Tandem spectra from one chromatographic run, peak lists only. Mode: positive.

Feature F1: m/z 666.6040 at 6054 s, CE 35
strong (>30%): 625.5222 649.4569
medium (5-30%): 365.3741 463.3214 493.4530 549.4269 579.4435 596.1590 607.2957 611.3718 621.5747 639.9686 648.7194 650.3289

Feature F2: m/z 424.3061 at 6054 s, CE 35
strong (>30%): 310.7022 379.4447 393.2298 397.4426 406.3612 407.1967
medium (5-30%): 149.9485 200.9514 334.3286 340.2859 368.2457 369.4279 378.3256 407.8263

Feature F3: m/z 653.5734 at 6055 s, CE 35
strong (>30%): 383.3355 401.2820 635.5671
medium (5-30%): 201.0798 215.1863 355.2977 369.1482 373.2820 439.3621 521.2397 553.2635 593.5553 595.1810 634.5746

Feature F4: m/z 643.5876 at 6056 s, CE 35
strong (>30%): 583.4955 585.5157 599.2770 607.5425 625.6473
medium (5-30%): 441.2438 471.1272 513.4219 545.5093 555.2204 557.4860 569.6763 624.9207 626.7039

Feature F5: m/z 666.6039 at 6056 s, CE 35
strong (>30%): 311.3487 607.3085 625.3884 649.5219
medium (5-30%): 312.1621 369.3593 509.4073 535.5126 553.0721 579.3153 593.3205 609.2779 621.6367 642.8124

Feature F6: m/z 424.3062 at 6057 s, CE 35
strong (>30%): 405.4071 406.3301
medium (5-30%): 237.0649 277.1623 293.1811 297.2201 335.2072 339.6732 349.2537 366.1516 368.3449 378.6613 387.2314 388.4236

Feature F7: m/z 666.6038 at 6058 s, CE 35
strong (>30%): 311.2698 607.4565 625.4692 642.7188 649.4778
medium (5-30%): 312.3901 351.1419 403.4214 417.2165 421.4848 549.4039 579.4793 593.1868 635.3840

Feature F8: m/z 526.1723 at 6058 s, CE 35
strong (>30%): 465.3864 507.3654 508.3219 509.3560
medium (5-30%): 279.1312 293.1132 351.3361 425.5148 437.4639 438.3156 462.2955 464.2495 467.2814 479.5759

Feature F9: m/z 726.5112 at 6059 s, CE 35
strong (>30%): 681.5696 695.0211 696.1036 707.4859 708.2753 708.8842
medium (5-30%): 447.3784 449.2232 538.1180 594.3138 596.4946 610.6335 652.6860 683.9484

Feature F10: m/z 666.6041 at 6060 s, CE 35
strong (>30%): 311.3616 610.4786 648.5932
medium (5-30%): 464.2176 506.4033 562.3856 563.5931 564.5068 566.4475 577.7079 592.3201 609.8449 634.4037 647.9018

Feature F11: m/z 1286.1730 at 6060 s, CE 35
strong (>30%): 642.5447 733.4739 753.0278 948.4758 969.7540 1001.6560 1156.5443 1224.8239 1249.2852 1268.9417 1271.0673

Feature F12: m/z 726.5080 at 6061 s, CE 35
strong (>30%): 664.4534 681.0999 707.5161 708.5430
medium (5-30%): 323.2141 337.3307 409.9737 457.3920 501.8702 621.6094 637.4861 663.7584 666.6315 709.7852

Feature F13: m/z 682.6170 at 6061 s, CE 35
strong (>30%): 626.3085 664.2125 665.1769
medium (5-30%): 377.4461 384.2867 393.8420 430.4396 534.5919 569.6252 570.3276 615.6385 622.4598 648.5961 650.4421

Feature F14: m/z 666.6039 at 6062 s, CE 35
strong (>30%): 311.3743 648.5823
medium (5-30%): 478.5209 492.6587 520.0941 536.3124 578.5110 592.2054 606.5143 608.5229 610.3255 622.2780 632.3341 634.4202

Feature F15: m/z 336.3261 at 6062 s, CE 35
strong (>30%): 260.2629 277.3422 301.3197 318.2116
medium (5-30%): 135.0347 167.9593 181.1231 189.1182 193.0954 195.1156 207.9126 209.2246 255.1560 278.1343

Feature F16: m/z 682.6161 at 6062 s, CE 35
strong (>30%): 430.4013 626.3486 664.3901
medium (5-30%): 283.2164 293.1005 434.1250 453.1390 464.0938 480.6608 494.2632 552.2012 570.2447 622.1304 623.8643

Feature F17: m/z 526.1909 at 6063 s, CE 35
strong (>30%): 507.3764 508.6054 509.3279
medium (5-30%): 245.0090 327.2510 368.1445 425.4080 450.7991 465.2262 466.3977 489.5577 490.2964 495.4297 498.1061

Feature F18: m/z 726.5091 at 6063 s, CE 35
strong (>30%): 460.7766 645.6314 663.4462 681.1739 690.5410 707.9666 708.8719 709.5961
medium (5-30%): 389.4650 523.6268 613.3141 652.6014 665.9711 677.4962

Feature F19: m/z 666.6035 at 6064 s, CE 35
strong (>30%): 610.4530 648.5108
medium (5-30%): 297.8065 340.2218 480.4855 498.3115 526.5446 527.3910 554.3958 592.2950 604.3724 606.3335 634.4070 649.3647

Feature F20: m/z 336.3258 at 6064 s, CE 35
strong (>30%): 194.9712 318.3402 319.2174
medium (5-30%): 148.9773 172.9761 186.1800 194.0047 208.8778 250.1114 260.3177 261.3298 282.0740 289.7538 293.3126

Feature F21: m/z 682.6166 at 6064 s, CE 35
strong (>30%): 430.3793 570.3115 626.4062 664.4875
medium (5-30%): 412.2693 508.4869 521.4876 523.5431 550.4647 552.3128 592.5020 608.3442 623.9429 665.3925

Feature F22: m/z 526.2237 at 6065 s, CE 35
strong (>30%): 507.5385 508.5087 509.2994
medium (5-30%): 195.1521 327.2358 368.4454 412.2834 454.4460 463.3994 466.3553 468.3572 476.5298 477.4826 494.2324

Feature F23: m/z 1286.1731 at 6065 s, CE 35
strong (>30%): 369.1676 501.3536 558.4720 588.5159 1018.5699 1024.3242 1055.9196 1116.9818 1198.8611 1212.8313
medium (5-30%): 361.3491 989.6465 1211.9130 1250.2632

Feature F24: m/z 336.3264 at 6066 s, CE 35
strong (>30%): 260.1779 318.3555 319.3677
medium (5-30%): 180.9950 195.0897 206.8248 222.0379 223.0879 254.1529 264.0730 278.0251 294.8320 308.0801 313.0247

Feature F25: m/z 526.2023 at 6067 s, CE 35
strong (>30%): 489.4494 507.3705 508.3345 509.3356
medium (5-30%): 281.9750 293.2440 327.0461 394.2303 408.3050 452.3151 475.9219 479.3454 490.2344 505.5151

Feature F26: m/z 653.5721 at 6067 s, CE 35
strong (>30%): 373.1611 383.3453 401.1988 634.6922 635.6836
medium (5-30%): 201.0424 214.9878 333.4005 355.2953 369.2306 371.2925 389.3289 593.5400 599.5627

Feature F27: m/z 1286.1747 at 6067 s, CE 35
strong (>30%): 431.2122 561.1359 730.5184 747.3467 763.8385 901.2491 943.2965 997.2227 1033.0616 1099.6909 1155.3379 1265.8549 1268.2203 1270.7915

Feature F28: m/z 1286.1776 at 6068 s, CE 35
strong (>30%): 429.4898 525.6307 591.4727 641.5070 662.0684 715.4555 761.1987 809.8177 856.8931 875.6617 899.0807 1151.8177 1253.2053 1267.6388

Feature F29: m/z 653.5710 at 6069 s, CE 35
strong (>30%): 383.2809 384.4030 401.1779 636.4682
medium (5-30%): 201.1607 228.9814 319.2960 351.8432 369.2524 402.4165 407.8232 594.5213 596.7360 622.2739

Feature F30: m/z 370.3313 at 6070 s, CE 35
strong (>30%): 352.2208
medium (5-30%): 244.1634 312.2711 323.8059 328.1664
weak (<5%): 294.1046 353.4067

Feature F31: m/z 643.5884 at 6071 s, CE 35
strong (>30%): 586.5838 626.4220 627.4186
medium (5-30%): 281.1630 337.0853 361.3938 475.0988 496.3757 530.3942 559.2103 584.5266 598.5320 600.4578 609.2477

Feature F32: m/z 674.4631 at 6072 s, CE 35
strong (>30%): 586.4814 655.8582 656.4997
medium (5-30%): 425.3726 446.1658 468.2028 516.4428 544.8337 572.1866 573.5425 597.1177 614.5039 616.5247 657.2083

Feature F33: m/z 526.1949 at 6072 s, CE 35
strong (>30%): 327.3403 507.3459 508.3163 509.2605
medium (5-30%): 281.3453 297.7908 396.2300 449.4326 465.1313 466.4162 467.4471 477.2772 480.2094 489.4252

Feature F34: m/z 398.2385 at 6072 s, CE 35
strong (>30%): 380.3033
medium (5-30%): 189.2171 205.1492 217.0947 227.0653 228.9571 242.1597 254.2265 308.2637 310.0270 322.3797 336.0037 351.3188 379.4014

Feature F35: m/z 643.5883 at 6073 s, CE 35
strong (>30%): 586.5058 626.4662 627.3630
medium (5-30%): 222.9340 234.2562 295.1750 321.1924 470.3981 514.6577 540.4193 551.2198 556.6830 585.3597 616.5755

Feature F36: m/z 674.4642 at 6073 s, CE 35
strong (>30%): 585.6650 615.5550 616.6927 655.5837 656.5799
medium (5-30%): 574.6615 597.1437 599.6367 611.6376 612.5141 613.6702 614.5123 639.0546 646.4584

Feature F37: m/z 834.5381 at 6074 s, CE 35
strong (>30%): 313.3917 335.2538 539.3172 561.2070 573.4766 591.2751 799.5150 817.4443
medium (5-30%): 745.4306 774.6819 780.8804 781.5927 816.1705 816.7831

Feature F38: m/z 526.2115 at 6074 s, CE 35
strong (>30%): 327.2400 507.3062 508.4136 509.4464
medium (5-30%): 235.8144 255.2049 393.3171 451.1229 452.2857 466.2879 468.5185 477.2689 481.2444 494.3998

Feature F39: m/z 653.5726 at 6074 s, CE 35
strong (>30%): 383.2391 384.3380 401.2561 402.1143 636.1346 636.8287
medium (5-30%): 187.1736 201.0686 218.9214 334.2933 350.9135 524.5674 575.2216 596.4440

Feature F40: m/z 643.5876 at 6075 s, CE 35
strong (>30%): 586.4406 626.3080
medium (5-30%): 283.3395 336.3672 340.3361 444.3096 456.5122 491.9778 580.9756 583.4955 584.4659 600.5465 609.2744 627.4664

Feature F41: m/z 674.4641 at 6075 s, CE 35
strong (>30%): 586.5920 613.5998 614.6231 615.5540 616.5977 637.7313 655.7308 656.5388
medium (5-30%): 544.3785 559.5845 574.4907 612.7521 630.6650 657.2931

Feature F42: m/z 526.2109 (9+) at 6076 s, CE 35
strong (>30%): 327.1210 507.6624 508.4410 509.2590
medium (5-30%): 251.1238 307.2903 311.4157 350.3307 438.3629 465.2180 466.3373 468.0555 476.4887 482.4849

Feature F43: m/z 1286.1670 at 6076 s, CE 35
strong (>30%): 505.8975 812.7780 937.0137 1226.3105 1228.8809 1268.7798
medium (5-30%): 425.1525 556.3397 775.5283 864.6024 1010.5731 1155.9856 1180.5391 1209.8412

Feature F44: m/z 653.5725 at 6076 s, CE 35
strong (>30%): 355.2298 383.3635 384.4479 636.3723
medium (5-30%): 186.9248 201.1462 333.3436 351.1056 369.1484 371.4214 372.2698 374.2253 401.0070 600.5420

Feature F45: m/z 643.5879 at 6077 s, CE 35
strong (>30%): 585.5338 625.5681
medium (5-30%): 266.9876 350.9406 383.1002 417.2336 495.1045 513.4456 555.5497 569.2938 581.5317 583.6155 597.6473 599.4882

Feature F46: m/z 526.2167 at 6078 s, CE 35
strong (>30%): 327.2106 507.3961 508.4349 509.3279
medium (5-30%): 407.3443 424.2468 462.3578 464.1017 465.5561 469.2685 477.3008 481.5613 489.6612 498.3751

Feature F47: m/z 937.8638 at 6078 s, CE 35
strong (>30%): 417.1725 430.8282
medium (5-30%): 413.1656 415.3766 429.3536 432.9843 435.1868 530.5988 669.7474 683.8018 685.5563 813.3975 919.7311 920.7536

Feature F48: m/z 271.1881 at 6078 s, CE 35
strong (>30%): 253.0829
medium (5-30%): 108.9544 120.9040 122.9841 137.1367 144.1836 159.0863 170.8007 187.0865 196.2026 210.8082 215.2098 225.0259 241.0658

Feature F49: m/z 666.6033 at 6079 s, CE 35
strong (>30%): 311.0785 626.3885 643.9082 650.4619
medium (5-30%): 219.0315 494.3696 500.5696 520.4742 607.9437 619.4933 622.3875 630.5881 637.3004 642.8069

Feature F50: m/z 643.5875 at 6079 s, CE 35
strong (>30%): 583.3834 585.5209 599.5931 625.4623
medium (5-30%): 193.1356 295.1937 482.0441 511.2352 529.3464 543.5099 555.2789 569.4698 607.4774 611.6784

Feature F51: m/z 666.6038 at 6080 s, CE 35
strong (>30%): 607.4313 625.5752 642.5442 649.5030
medium (5-30%): 312.3388 337.2203 397.2921 405.7288 565.5078 593.5297 624.8061 631.3950 635.4820 648.7944

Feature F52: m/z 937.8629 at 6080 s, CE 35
strong (>30%): 417.2097 431.0733
medium (5-30%): 371.2367 435.1926 447.4349 458.1479 472.0673 492.4416 525.6469 669.1893 685.2878 766.5211 919.9359
weak (<5%): 415.4026

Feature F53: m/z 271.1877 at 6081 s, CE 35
strong (>30%): 253.1832
medium (5-30%): 88.0820 108.9657 113.1512 122.9382 171.1422 175.0522 187.1061 206.8624 215.1083 223.2234 224.8931 229.2431 254.0820

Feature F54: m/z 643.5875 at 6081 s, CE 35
strong (>30%): 555.3892 585.5406 625.4250
medium (5-30%): 336.4022 337.3688 351.0862 437.3813 505.3731 513.5120 569.2972 583.2304 597.6951 607.6124 626.3101

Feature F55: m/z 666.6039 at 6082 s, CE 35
strong (>30%): 311.3301 625.4798 649.4692
medium (5-30%): 309.3541 310.7195 312.3310 435.3654 509.4006 535.3298 593.4100 607.3124 611.4347 642.1700 642.8936

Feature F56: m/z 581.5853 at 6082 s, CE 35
strong (>30%): 521.3909 563.4017
medium (5-30%): 282.2547 351.2518 365.2402 391.3197 449.2406 463.3825 479.2920 493.3452 507.2455 523.3024 535.3192 550.3712

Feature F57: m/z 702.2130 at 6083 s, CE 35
strong (>30%): 641.6118 643.5032 683.5145 684.5077
medium (5-30%): 509.3168 517.4728 599.2766 601.5593 613.3838 639.5352 644.9471 655.5434 657.5405 665.7574

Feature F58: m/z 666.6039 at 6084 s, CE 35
strong (>30%): 311.3083 625.3475 642.7401
medium (5-30%): 312.2993 351.0641 421.2939 435.4741 495.5430 509.3799 535.2982 579.3639 607.4948 648.8228 649.4974

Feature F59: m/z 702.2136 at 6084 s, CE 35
strong (>30%): 613.4826 641.1096 683.5388 684.5761
medium (5-30%): 321.2252 433.6959 545.4125 614.3307 627.7098 639.7363 641.8807 643.4733 644.3922 657.5775

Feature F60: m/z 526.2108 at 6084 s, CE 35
strong (>30%): 466.2332 469.3832 507.4617 508.4376 509.5067
medium (5-30%): 252.0799 327.2904 353.3287 367.4051 422.4532 438.3774 465.1807 479.2531 490.3705

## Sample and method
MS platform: LTQ-FT (Thermo Fisher Scientific)
Run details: a blank or control run
Project: LC-MS analysis of parsley
